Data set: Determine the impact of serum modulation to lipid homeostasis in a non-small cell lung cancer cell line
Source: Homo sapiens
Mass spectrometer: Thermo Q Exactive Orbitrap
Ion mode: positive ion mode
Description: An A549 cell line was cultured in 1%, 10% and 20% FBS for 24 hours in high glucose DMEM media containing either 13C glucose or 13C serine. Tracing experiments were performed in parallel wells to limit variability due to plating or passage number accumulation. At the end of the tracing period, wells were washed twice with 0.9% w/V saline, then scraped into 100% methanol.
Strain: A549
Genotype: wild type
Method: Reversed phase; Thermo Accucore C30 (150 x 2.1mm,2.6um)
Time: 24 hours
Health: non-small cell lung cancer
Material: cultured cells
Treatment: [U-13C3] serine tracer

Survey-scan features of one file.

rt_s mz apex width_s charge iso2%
1148 339.289 9.3e5 10 1 -
1148 826.630 9.0e5 23 - -
1148 752.558 5.6e7 6 1 22
1148 313.273 1.5e6 8 1 -
1149 772.620 3.7e7 15 1 11
1149 584.524 1.2e7 7 1 7
1149 774.540 4.0e6 7 1 16
1149 549.487 2.4e6 6 1 8
1150 589.480 2.9e6 7 1 9
1150 864.647 1.5e6 26 - -
1151 311.257 1.2e6 6 1 -
1152 768.587 7.6e6 14 1 -
1152 610.540 5.8e6 6 1 -
1152 704.558 2.7e6 6 1 30
1152 615.495 1.5e6 6 1 9
1152 1368.381 1.1e6 6 1 -
1152 865.650 8.5e5 30 - -
1152 575.502 7.7e5 7 1 -
1152 660.556 7.1e5 6 1 -
1154 890.662 1.2e6 12 1 -
1156 796.620 1.1e7 10 1 10
1156 599.610 3.8e6 6 1 8
1156 581.599 1.9e6 5 1 9
1156 621.591 1.0e6 5 1 11
1156 770.569 4.2e6 6 1 82
1156 822.635 1.6e6 11 1 16
1157 794.708 5.6e6 7 1 11
1157 776.556 6.5e5 6 1 -
1157 785.653 3.5e6 7 1 21
1157 755.578 2.5e6 6 1 16
1159 762.600 1.1e8 10 1 12
1159 784.583 4.4e6 9 1 -
1159 734.605 1.3e6 11 1 12
1160 814.631 6.9e7 11 1 14
1160 836.612 3.1e6 11 1 -
1160 759.637 2.1e6 11 1 -
1160 792.625 1.1e6 12 - -
1161 810.597 1.8e7 13 1 -
1161 799.606 7.8e5 8 2 -
1162 826.571 1.4e6 12 1 -
1162 788.616 3.4e8 11 1 14
1162 720.555 1.3e6 7 1 54
1163 773.589 1.6e6 7 1 -
1164 812.603 1.3e6 10 - -
1164 811.667 9.8e6 10 1 24
1165 746.571 3.9e7 7 1 73
1165 605.550 3.6e6 6 1 8
1165 758.606 3.5e6 14 1 -
1165 768.551 2.8e6 7 1 69
1165 804.588 8.1e5 6 1 34
1165 778.575 1.7e6 6 1 -
1166 832.240 3.2e7 7 1 70
1168 754.575 5.5e6 7 1 -
1168 716.559 2.3e6 8 1 -
1169 840.647 2.6e6 17 1 17
1173 598.541 8.6e5 6 1 -
1173 776.618 9.9e5 13 1 12
1174 332.321 7.6e5 6 1 -
1175 603.572 7.5e6 6 1 7
1175 608.528 3.6e6 6 1 5
1175 568.534 1.3e6 5 1 8
1175 316.289 6.7e5 6 1 -
1177 760.622 2.6e6 18 1 -
1179 780.592 1.1e6 6 1 23
1180 866.664 7.4e5 20 1 -
1181 565.569 9.1e6 8 1 5
1181 754.576 3.3e6 6 1 -
1181 610.625 7.7e5 7 1 8
1181 587.549 7.0e5 7 1 -
1182 649.517 1.7e6 6 1 8
1183 644.562 2.8e6 8 1 8
1183 799.670 2.1e6 10 1 25
1183 627.535 8.4e5 6 1 10
1186 618.546 9.9e5 7 1 7
1188 756.590 7.2e5 19 1 -
1189 704.559 7.9e5 6 1 24
1189 906.261 2.4e7 6 1 80
1189 802.633 2.6e6 14 1 10
1189 798.637 1.4e6 33 - -
1189 828.648 8.7e5 14 - -
1190 803.664 6.8e5 11 1 30
1190 730.575 2.0e7 7 1 22
1190 752.557 2.7e6 6 1 13
1190 794.603 8.3e5 17 1 -
1190 774.538 6.7e5 6 1 16
1193 660.558 2.6e6 5 1 -
1193 683.634 7.0e5 5 1 -
1194 772.622 2.0e7 15 1 -
1194 655.603 9.5e6 6 1 8
1194 591.496 7.3e6 6 1 7
1194 1160.001 8.3e5 5 1 36
1195 586.541 2.6e7 6 1 8
1195 313.273 9.1e6 6 1 2
1195 577.519 7.4e6 6 1 7
1195 551.504 6.9e6 6 1 5
1195 640.587 2.9e6 7 1 8
1195 1186.017 1.7e6 5 1 31
1195 1181.062 1.1e6 5 1 33
1195 607.470 9.1e5 6 1 -
1195 780.590 6.8e5 6 1 -
